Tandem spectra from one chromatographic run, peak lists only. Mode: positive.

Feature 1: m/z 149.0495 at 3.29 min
ions = {105.033: 100, 118.009: 6, 126.025: 6, 129.009: 6, 130.086: 12, 134.038: 9}

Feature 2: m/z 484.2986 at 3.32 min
ions = {152.075: 13, 156.075: 12, 179.007: 10, 207.075: 15, 211.149: 12, 336.976: 10, 417.161: 14, 446.294: 14, 466.293: 21, 484.304: 100}

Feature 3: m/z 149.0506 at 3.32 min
ions = {94.026: 9, 105.033: 100, 106.037: 6, 107.051: 6, 107.951: 8, 131.049: 7, 147.057: 8}

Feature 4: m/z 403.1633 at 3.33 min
ions = {105.031: 8, 160.179: 6, 163.072: 12, 209.123: 6, 215.030: 6, 243.020: 6, 277.236: 8, 283.940: 6, 327.003: 9, 403.162: 100}

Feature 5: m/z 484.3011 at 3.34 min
ions = {156.069: 9, 215.020: 14, 246.119: 10, 292.167: 9, 319.124: 13, 337.105: 22, 393.056: 10, 438.292: 15, 466.283: 13, 484.302: 100}

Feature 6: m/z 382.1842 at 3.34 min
ions = {119.051: 21, 147.023: 9, 147.044: 100, 148.047: 28, 177.042: 7, 218.116: 14, 235.099: 13, 235.145: 70, 360.911: 6, 377.085: 7}

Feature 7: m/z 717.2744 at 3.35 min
ions = {265.150: 12, 287.063: 11, 403.163: 100, 404.167: 19, 424.980: 10, 448.965: 11, 510.028: 9, 546.603: 8, 622.017: 9, 630.219: 8}

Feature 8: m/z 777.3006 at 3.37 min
ions = {287.137: 7, 287.191: 5, 323.109: 5, 337.105: 8, 344.890: 6, 353.111: 5, 462.914: 6, 463.181: 100, 464.190: 39, 465.201: 16}

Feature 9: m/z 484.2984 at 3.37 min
ions = {110.072: 49, 172.058: 30, 178.928: 32, 306.914: 32, 318.097: 31, 334.089: 33, 337.109: 100, 342.040: 31, 351.797: 31, 420.288: 87}

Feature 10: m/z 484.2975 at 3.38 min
ions = {133.957: 8, 149.058: 6, 317.030: 7, 337.110: 16, 381.456: 8, 431.923: 6, 434.958: 7, 438.295: 7, 466.291: 8, 484.299: 100}

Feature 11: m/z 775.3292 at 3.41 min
ions = {305.015: 11, 319.390: 11, 376.068: 9, 433.169: 100, 434.178: 19, 463.139: 9, 468.976: 9, 485.152: 9, 513.401: 11, 644.871: 10}

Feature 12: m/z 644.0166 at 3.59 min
ions = {170.997: 11, 228.046: 8, 334.764: 9, 392.927: 15, 560.469: 9, 600.051: 9, 608.341: 9, 611.030: 10, 641.348: 9, 644.008: 100}

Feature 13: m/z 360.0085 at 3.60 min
ions = {85.031: 21, 105.032: 18, 114.921: 10, 144.956: 11, 163.075: 100, 174.058: 11, 241.978: 12, 296.862: 10, 348.999: 16, 358.170: 12}

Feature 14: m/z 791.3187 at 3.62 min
ions = {177.061: 9, 477.198: 100, 477.248: 15, 478.202: 28, 479.705: 11, 559.950: 9, 622.039: 12, 644.009: 10, 657.998: 11, 729.932: 12}

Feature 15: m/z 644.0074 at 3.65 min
ions = {314.936: 8, 337.107: 9, 376.058: 11, 466.304: 8, 517.993: 9, 601.047: 8, 608.953: 9, 626.025: 11, 641.954: 10, 644.010: 100}

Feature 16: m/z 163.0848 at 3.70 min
ions = {84.963: 47, 89.057: 36, 105.034: 100, 117.983: 33, 137.065: 66, 140.062: 59, 145.061: 34, 152.030: 50}

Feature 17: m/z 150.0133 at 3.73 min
ions = {81.053: 22, 105.034: 100, 107.040: 22, 107.086: 20, 108.960: 20, 110.009: 23, 117.008: 21, 128.021: 12, 150.013: 35}

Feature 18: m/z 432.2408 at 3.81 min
ions = {170.118: 16, 222.096: 16, 240.105: 24, 293.165: 14, 293.213: 59, 332.340: 15, 414.232: 17, 429.312: 21, 430.216: 18, 432.242: 100}

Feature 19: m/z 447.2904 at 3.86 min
ions = {125.062: 9, 172.119: 9, 291.198: 11, 293.208: 11, 349.651: 10, 369.974: 12, 391.017: 10, 393.775: 9, 445.234: 23, 447.291: 100}

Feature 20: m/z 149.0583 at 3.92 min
ions = {105.033: 29, 130.053: 2, 131.018: 3, 132.007: 3, 149.060: 100}

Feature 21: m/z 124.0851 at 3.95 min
ions = {123.036: 4, 123.089: 19, 123.116: 5, 123.962: 4, 124.038: 16, 124.060: 6, 124.086: 100}

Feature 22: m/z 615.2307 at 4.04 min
ions = {145.030: 43, 177.053: 100, 178.062: 14, 247.932: 15, 256.055: 21, 383.323: 14, 431.287: 13, 439.186: 42, 612.203: 12, 615.238: 61}

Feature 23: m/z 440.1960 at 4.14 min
ions = {111.102: 5, 117.027: 5, 131.050: 4, 145.029: 26, 177.054: 100, 178.061: 17, 239.151: 6, 308.062: 9, 351.089: 14, 401.021: 5}

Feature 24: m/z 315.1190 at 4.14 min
ions = {105.033: 12, 149.060: 100, 150.063: 11}

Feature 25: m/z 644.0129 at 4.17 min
ions = {90.976: 10, 149.058: 9, 171.121: 10, 293.058: 11, 299.268: 14, 338.110: 17, 413.301: 20, 414.187: 10, 627.379: 9, 644.008: 100}

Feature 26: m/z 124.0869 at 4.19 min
ions = {84.047: 4, 124.087: 100}

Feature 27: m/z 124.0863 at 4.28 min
ions = {123.056: 11, 123.091: 17, 124.015: 6, 124.038: 20, 124.087: 100}

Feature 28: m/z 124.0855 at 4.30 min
ions = {79.055: 4, 84.045: 4, 84.958: 10, 111.021: 7, 124.087: 100}

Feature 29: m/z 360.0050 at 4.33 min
ions = {79.055: 8, 105.031: 8, 163.075: 100, 164.075: 7, 167.026: 7, 188.917: 13, 207.104: 8, 288.974: 7, 316.974: 7, 342.198: 14}

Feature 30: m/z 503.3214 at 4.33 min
ions = {153.134: 11, 175.130: 9, 251.159: 8, 338.211: 10, 342.886: 11, 344.047: 13, 371.134: 9, 439.003: 9, 450.114: 11, 503.323: 100}

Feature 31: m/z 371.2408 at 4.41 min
ions = {95.045: 9, 119.083: 9, 121.102: 20, 141.073: 9, 268.920: 10, 348.019: 11, 355.259: 41, 356.272: 15, 361.020: 9, 371.239: 100}

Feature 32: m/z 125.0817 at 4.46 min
ions = {84.961: 100, 102.972: 39, 108.045: 23, 108.090: 16, 120.977: 27, 125.083: 87}

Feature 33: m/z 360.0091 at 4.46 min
ions = {105.032: 20, 127.975: 9, 163.075: 100, 164.080: 28, 169.134: 12, 273.083: 10, 337.199: 11, 341.206: 9, 342.066: 9, 358.283: 12}

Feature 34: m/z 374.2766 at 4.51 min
ions = {145.102: 6, 159.116: 8, 185.133: 6, 239.177: 11, 245.152: 7, 254.201: 7, 337.252: 9, 355.263: 100, 356.265: 27, 374.279: 12}

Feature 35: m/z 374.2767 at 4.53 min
ions = {145.101: 7, 213.164: 8, 227.179: 6, 239.179: 10, 245.154: 7, 254.203: 8, 337.253: 5, 355.263: 100, 356.266: 28, 374.277: 10}

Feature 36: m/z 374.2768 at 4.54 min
ions = {159.117: 6, 185.132: 6, 213.162: 7, 227.179: 6, 239.180: 6, 245.152: 8, 337.253: 7, 355.262: 100, 356.266: 31, 374.278: 10}

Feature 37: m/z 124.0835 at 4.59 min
ions = {80.051: 4, 96.045: 7, 124.087: 100}

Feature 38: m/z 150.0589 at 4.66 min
ions = {95.046: 34, 105.035: 100, 106.035: 18, 109.101: 26}

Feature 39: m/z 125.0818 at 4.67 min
ions = {82.067: 21, 84.963: 100, 102.971: 38, 108.042: 46, 109.032: 36, 123.090: 31}

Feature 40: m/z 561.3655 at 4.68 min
ions = {88.040: 11, 133.049: 11, 186.106: 9, 329.770: 9, 337.104: 23, 352.929: 9, 381.431: 9, 387.239: 10, 495.092: 11, 561.364: 100}

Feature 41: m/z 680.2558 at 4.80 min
ions = {188.022: 4, 337.104: 51, 338.105: 8, 365.136: 100, 366.136: 28, 387.045: 4, 419.288: 4, 508.763: 4, 547.314: 4, 639.304: 4}

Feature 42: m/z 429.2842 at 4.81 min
ions = {163.074: 9, 200.154: 10, 266.121: 11, 268.999: 8, 304.121: 13, 312.937: 8, 367.251: 10, 372.046: 8, 389.091: 7, 429.280: 100}

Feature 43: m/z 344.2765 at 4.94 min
ions = {85.027: 16, 105.033: 36, 163.076: 100, 176.008: 7, 249.963: 6, 264.101: 7, 298.178: 6, 298.909: 8, 326.256: 7, 344.281: 20}

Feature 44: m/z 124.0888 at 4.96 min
ions = {84.044: 6, 108.052: 5, 124.086: 100}

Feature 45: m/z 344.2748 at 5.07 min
ions = {85.030: 11, 95.017: 11, 105.032: 45, 163.049: 14, 163.076: 100, 285.205: 13, 292.199: 13, 303.686: 9, 325.256: 12, 344.273: 13}

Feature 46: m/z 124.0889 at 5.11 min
ions = {84.943: 6, 124.086: 100}

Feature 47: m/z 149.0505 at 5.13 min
ions = {77.040: 10, 88.079: 19, 105.033: 100, 106.037: 12, 109.079: 9, 119.083: 12}

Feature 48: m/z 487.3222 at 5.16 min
ions = {232.984: 7, 245.157: 7, 285.058: 13, 391.089: 8, 396.012: 10, 434.094: 8, 447.228: 8, 453.520: 8, 484.310: 11, 487.323: 100}

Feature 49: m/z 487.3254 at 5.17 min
ions = {163.059: 8, 255.148: 9, 267.057: 11, 395.231: 11, 407.060: 9, 412.198: 15, 447.217: 16, 448.237: 12, 465.232: 10, 487.321: 100}

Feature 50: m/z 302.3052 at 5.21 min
ions = {106.027: 9, 135.041: 9, 143.036: 10, 173.131: 9, 191.062: 13, 240.086: 8, 249.734: 10, 256.218: 10, 270.048: 10, 302.302: 100}

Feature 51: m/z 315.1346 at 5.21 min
ions = {95.051: 3, 105.034: 11, 149.059: 100, 150.062: 14}

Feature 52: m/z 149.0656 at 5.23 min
ions = {77.035: 13, 95.050: 9, 105.033: 100, 113.037: 12, 121.026: 16, 132.001: 23, 135.104: 12}

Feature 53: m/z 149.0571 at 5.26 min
ions = {77.039: 2, 91.052: 4, 95.049: 2, 95.964: 6, 105.033: 27, 106.037: 3, 132.002: 3, 149.060: 100}

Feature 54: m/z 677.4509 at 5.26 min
ions = {278.317: 7, 337.106: 41, 338.101: 10, 365.136: 100, 366.141: 31, 482.497: 7, 653.511: 8, 664.541: 8, 675.491: 7, 677.449: 68}

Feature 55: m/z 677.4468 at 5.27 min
ions = {130.071: 9, 337.104: 56, 338.106: 25, 364.917: 7, 365.133: 100, 366.139: 44, 367.346: 8, 458.885: 8, 576.329: 9, 677.445: 67}

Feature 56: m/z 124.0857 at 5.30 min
ions = {83.061: 2, 84.048: 2, 112.022: 5, 124.086: 100}

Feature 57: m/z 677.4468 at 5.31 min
ions = {133.086: 7, 337.104: 51, 338.103: 12, 365.093: 10, 365.137: 100, 366.139: 26, 595.157: 5, 629.010: 7, 629.050: 6, 677.445: 31}

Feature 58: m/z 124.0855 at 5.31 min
ions = {83.060: 4, 84.963: 6, 124.086: 100}

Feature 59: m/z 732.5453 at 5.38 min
ions = {149.059: 49, 184.074: 100, 239.086: 64, 251.190: 89, 255.119: 51, 354.224: 49, 436.951: 53, 677.724: 58, 689.285: 53, 730.996: 71}

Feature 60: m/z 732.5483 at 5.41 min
ions = {99.086: 19, 101.092: 21, 131.072: 28, 291.213: 25, 399.110: 29, 657.948: 20, 691.787: 20, 695.079: 21, 713.012: 23, 732.538: 100}

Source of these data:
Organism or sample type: Homo sapiens
MS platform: impact
Sample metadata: clinical group: healthy; material: feces; time: day 12; extract: ethanol-water (9:1); method: C18 reverse phase, ESI positive, Maxis Impact HD
Title: Malawi Legume Study
Tags: Stool, metabolomics
